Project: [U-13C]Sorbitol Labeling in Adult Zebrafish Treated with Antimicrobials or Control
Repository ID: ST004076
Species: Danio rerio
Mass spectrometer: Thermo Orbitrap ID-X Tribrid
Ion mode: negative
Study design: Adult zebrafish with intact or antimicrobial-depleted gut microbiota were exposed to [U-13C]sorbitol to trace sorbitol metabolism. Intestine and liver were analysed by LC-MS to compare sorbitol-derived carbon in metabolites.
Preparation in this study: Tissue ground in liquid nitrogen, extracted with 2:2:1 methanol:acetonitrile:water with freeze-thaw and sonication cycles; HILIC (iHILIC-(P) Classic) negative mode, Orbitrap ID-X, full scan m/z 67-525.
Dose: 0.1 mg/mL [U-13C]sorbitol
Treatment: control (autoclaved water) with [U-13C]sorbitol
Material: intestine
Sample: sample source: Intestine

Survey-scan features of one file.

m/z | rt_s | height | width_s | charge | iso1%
112.986 | 5 | 5.9e5 | 4 | - | -
123.902 | 5 | 1.4e5 | 4 | - | -
118.993 | 5 | 1.4e5 | 7 | - | -
162.983 | 6 | 3.0e5 | 6 | 1 | 0
156.991 | 6 | 1.6e5 | 8 | 1 | 2
141.017 | 7 | 8.5e5 | 70 | - | -
112.986 | 8 | 5.6e5 | 7 | 1 | 1
112.986 | 14 | 4.2e5 | 2 | - | -
119.035 | 16 | 7.6e5 | 2 | - | -
155.002 | 16 | 1.9e5 | 3 | - | -
119.035 | 19 | 7.5e5 | 2 | - | -
112.986 | 20 | 4.0e5 | 4 | 1 | 1
119.035 | 22 | 7.9e5 | 8 | - | -
146.966 | 22 | 4.1e5 | 58 | 1 | 0
112.986 | 25 | 3.8e5 | 2 | - | -
119.035 | 28 | 7.6e5 | 2 | - | -
155.002 | 28 | 2.0e5 | 4 | - | -
112.986 | 28 | 3.7e5 | 5 | - | -
119.035 | 32 | 7.6e5 | 2 | - | -
119.035 | 36 | 7.9e5 | 7 | - | -
112.986 | 37 | 3.6e5 | 2 | - | -
112.986 | 38 | 3.5e5 | 4 | - | -
112.986 | 40 | 3.4e5 | 2 | - | -
155.002 | 40 | 2.1e5 | 4 | - | -
155.002 | 46 | 2.2e5 | 2 | - | -
155.002 | 63 | 2.1e5 | 2 | - | -
112.986 | 69 | 3.3e5 | 8 | 1 | 1
119.035 | 70 | 1.2e6 | 25 | - | -
155.002 | 70 | 2.6e5 | 11 | - | -
509.331 | 70 | 3.1e5 | 4 | 1 | 27
473.283 | 72 | 2.3e5 | 4 | 1 | 24
339.200 | 72 | 2.3e5 | 4 | 1 | 12
325.185 | 73 | 4.0e5 | 4 | 1 | 12
265.148 | 73 | 2.4e5 | 4 | 1 | 7
311.169 | 73 | 3.7e5 | 4 | 1 | 10
321.174 | 74 | 2.8e5 | 5 | - | -
297.153 | 74 | 1.5e5 | 4 | 1 | 12
119.035 | 75 | 2.1e6 | 10 | - | -
331.264 | 76 | 5.6e5 | 4 | 1 | 20
327.233 | 76 | 2.2e7 | 4 | 1 | 24
329.249 | 76 | 3.9e6 | 4 | 1 | 19
309.280 | 76 | 3.1e5 | 4 | 1 | 20
349.275 | 76 | 2.7e5 | 4 | 1 | 21
281.249 | 77 | 9.1e6 | 5 | 1 | 19
283.264 | 77 | 4.7e6 | 5 | 1 | 15
301.218 | 77 | 3.3e6 | 4 | 1 | 15
303.233 | 77 | 2.9e6 | 4 | 1 | 15
307.264 | 77 | 1.1e6 | 4 | 1 | 14
305.249 | 77 | 4.5e5 | 4 | 1 | 18
269.249 | 77 | 2.3e5 | 4 | 1 | 14
417.322 | 77 | 2.0e5 | 5 | 1 | 20
279.233 | 77 | 9.9e6 | 4 | 1 | 19
277.217 | 77 | 1.6e5 | 4 | - | -
389.291 | 77 | 1.6e5 | 5 | 1 | 24
255.233 | 78 | 9.1e6 | 5 | 1 | 17
253.217 | 78 | 2.5e5 | 4 | 1 | 11
239.129 | 79 | 8.7e5 | 4 | 1 | 6
241.217 | 79 | 1.5e5 | 4 | 1 | 13
227.202 | 79 | 2.0e5 | 4 | 1 | 10
213.186 | 81 | 1.3e5 | 5 | - | -
199.170 | 81 | 3.5e5 | 5 | 1 | 7
293.176 | 82 | 6.8e6 | 5 | 1 | 19
309.171 | 82 | 4.1e5 | 5 | 1 | 10
236.105 | 82 | 1.8e5 | 5 | 1 | 9
221.155 | 83 | 1.3e5 | 5 | 1 | 11
185.155 | 83 | 2.7e5 | 4 | 1 | 6
171.139 | 85 | 8.2e5 | 5 | 1 | 5
157.123 | 86 | 6.4e6 | 4 | 1 | 9
515.305 | 87 | 4.0e5 | 6 | 1 | 24
143.108 | 88 | 4.5e5 | 2 | 1 | 4
119.035 | 89 | 2.2e6 | 10 | - | -
437.267 | 89 | 1.4e5 | 3 | 1 | 19
531.300 | 90 | 7.5e6 | 3 | 1 | 30
554.346 | 90 | 1.2e6 | 3 | 1 | 22
171.103 | 90 | 4.1e5 | 3 | 1 | 5
464.315 | 90 | 2.1e5 | 3 | 1 | 23
580.362 | 90 | 2.0e5 | 3 | 1 | 28
582.377 | 90 | 1.8e5 | 3 | 1 | 29
498.289 | 90 | 1.8e5 | 3 | 1 | 29
578.346 | 90 | 1.4e5 | 3 | 1 | 31
480.310 | 90 | 1.5e6 | 3 | 1 | 18
452.278 | 90 | 5.3e5 | 3 | 1 | 21
220.065 | 90 | 3.8e5 | 3 | 1 | 6
514.284 | 90 | 2.8e5 | 3 | 1 | 27
524.299 | 90 | 2.5e5 | 3 | 1 | 25
436.283 | 90 | 2.2e5 | 3 | 1 | 20
243.171 | 90 | 2.0e5 | 3 | 1 | 8
277.156 | 90 | 1.6e5 | 3 | 1 | 13
478.294 | 90 | 1.4e5 | 3 | 1 | 26
227.129 | 90 | 1.3e5 | 4 | 1 | 9
173.118 | 90 | 1.3e5 | 3 | 1 | 7
129.056 | 90 | 7.6e5 | 3 | 1 | 3
157.087 | 90 | 1.7e5 | 3 | 1 | 6
119.035 | 91 | 2.1e6 | 4 | - | -
187.098 | 92 | 3.5e5 | 6 | 1 | 6
119.035 | 93 | 1.4e6 | 2 | - | -
141.017 | 93 | 8.6e5 | 4 | - | -
217.003 | 93 | 1.4e5 | 8 | 1 | 3
119.035 | 94 | 1.1e6 | 6 | - | -
141.017 | 94 | 8.6e5 | 19 | - | -
129.056 | 95 | 2.9e5 | 14 | - | -
112.986 | 95 | 2.0e5 | 6 | - | -
112.986 | 97 | 1.8e5 | 3 | - | -
155.002 | 107 | 1.8e5 | 4 | - | -
112.986 | 107 | 1.7e5 | 4 | 1 | 1
119.035 | 113 | 1.1e6 | 2 | - | -
157.123 | 113 | 1.9e5 | 24 | - | -
116.929 | 116 | 2.7e5 | 4 | - | -
94.981 | 117 | 2.5e5 | 7 | - | -
119.035 | 118 | 1.2e6 | 7 | - | -
141.017 | 118 | 1.1e6 | 14 | - | -
155.002 | 118 | 9.5e5 | 12 | 1 | 1
129.056 | 121 | 2.7e5 | 5 | - | -
119.035 | 123 | 1.4e6 | 7 | - | -
116.929 | 124 | 3.5e5 | 2 | - | -
293.176 | 127 | 1.9e5 | 27 | 1 | 10
141.017 | 128 | 8.3e5 | 7 | - | -
116.929 | 129 | 3.9e5 | 2 | - | -
182.989 | 130 | 1.6e5 | 26 | - | -
112.986 | 131 | 3.2e5 | 21 | - | -
116.929 | 133 | 4.1e5 | 6 | - | -
172.992 | 134 | 9.3e5 | 16 | 1 | 3
112.986 | 134 | 8.4e5 | 3 | - | -
155.002 | 134 | 8.1e5 | 5 | - | -
112.986 | 135 | 1.0e6 | 3 | - | -
119.035 | 135 | 9.6e5 | 3 | - | -
141.017 | 135 | 7.6e5 | 3 | - | -
116.929 | 135 | 3.8e5 | 6 | - | -
761.581 | 136 | 1.3e5 | 3 | 1 | 42
112.986 | 137 | 1.2e6 | 4 | - | -
119.035 | 138 | 2.2e6 | 6 | - | -
515.305 | 138 | 4.6e5 | 3 | 1 | 22
885.549 | 138 | 3.0e5 | 3 | 1 | 52
883.534 | 138 | 1.5e5 | 3 | 1 | 56
531.300 | 138 | 3.0e7 | 2 | 1 | 31
129.056 | 138 | 5.6e6 | 2 | 1 | 4
220.065 | 138 | 1.9e6 | 2 | 1 | 5
464.315 | 138 | 4.5e5 | 3 | 1 | 23
498.290 | 138 | 4.4e5 | 2 | 1 | 28
114.936 | 138 | 4.3e5 | 2 | - | -
233.030 | 138 | 3.3e5 | 3 | 1 | 10
529.284 | 138 | 3.3e5 | 2 | 1 | 30
834.529 | 138 | 3.3e5 | 3 | 1 | 51
437.267 | 138 | 2.6e5 | 3 | 1 | 20
409.236 | 138 | 2.2e5 | 2 | 1 | 19
193.108 | 138 | 1.4e5 | 3 | 1 | 6
462.299 | 138 | 1.4e5 | 3 | 1 | 19
180.033 | 138 | 1.3e5 | 2 | - | -
524.278 | 138 | 1.3e5 | 3 | 1 | 30
290.107 | 138 | 1.3e5 | 2 | 1 | 11
480.310 | 139 | 3.4e6 | 3 | 1 | 19
242.049 | 139 | 2.5e6 | 2 | 1 | 6
119.035 | 139 | 2.0e6 | 2 | 1 | 1
436.283 | 139 | 5.0e5 | 3 | 1 | 20
205.035 | 139 | 5.0e5 | 3 | 1 | 7
248.080 | 139 | 3.0e5 | 2 | 2 | 18
478.294 | 139 | 2.9e5 | 3 | 1 | 24
266.588 | 139 | 2.6e5 | 2 | 2 | 23
466.330 | 139 | 1.8e5 | 3 | 1 | 23
476.278 | 139 | 1.7e5 | 3 | 1 | 21
277.156 | 139 | 1.6e5 | 2 | 1 | 17
243.171 | 139 | 1.6e5 | 3 | 1 | 12
163.040 | 139 | 1.5e5 | 2 | - | -
147.946 | 139 | 1.4e5 | 2 | - | -
452.279 | 139 | 1.3e6 | 3 | 1 | 17
187.098 | 139 | 1.1e6 | 3 | 1 | 5
554.346 | 139 | 7.4e5 | 4 | 1 | 27
524.300 | 139 | 4.2e5 | 3 | 1 | 23
131.071 | 139 | 1.9e5 | 3 | - | -
143.071 | 139 | 1.8e5 | 3 | 1 | 6
123.902 | 139 | 1.7e5 | 3 | - | -
125.036 | 140 | 4.5e5 | 3 | 1 | 2
112.986 | 141 | 2.8e5 | 2 | - | -
119.035 | 142 | 1.2e6 | 2 | - | -
115.040 | 142 | 3.0e5 | 5 | - | -
129.020 | 144 | 5.5e5 | 5 | - | -
112.986 | 144 | 2.9e5 | 4 | - | -
129.020 | 147 | 7.7e5 | 4 | 1 | 4
112.986 | 147 | 2.8e5 | 2 | - | -
129.019 | 149 | 7.5e5 | 4 | - | -
141.017 | 150 | 5.9e5 | 13 | - | -
155.002 | 150 | 2.4e5 | 10 | 1 | 1
119.035 | 150 | 7.6e5 | 15 | - | -
129.020 | 151 | 4.6e5 | 2 | - | -
112.986 | 151 | 2.8e5 | 2 | - | -
155.002 | 151 | 2.2e5 | 4 | 1 | 1
141.017 | 152 | 5.9e5 | 2 | - | -
112.986 | 152 | 2.9e5 | 12 | - | -
129.020 | 154 | 2.6e5 | 4 | - | -
111.020 | 157 | 3.4e6 | 3 | 1 | 2
117.056 | 157 | 2.7e5 | 10 | - | -
124.992 | 157 | 1.9e5 | 5 | 1 | 0
111.020 | 159 | 4.0e6 | 5 | 1 | 0
112.024 | 159 | 1.8e5 | 6 | 1 | 4
117.056 | 162 | 3.7e5 | 7 | 1 | 2
121.030 | 163 | 4.1e5 | 6 | 1 | 3
111.020 | 163 | 1.6e6 | 2 | - | -
112.986 | 163 | 2.7e5 | 2 | - | -
115.004 | 165 | 2.8e5 | 5 | 1 | 2
121.030 | 166 | 3.4e5 | 5 | - | -
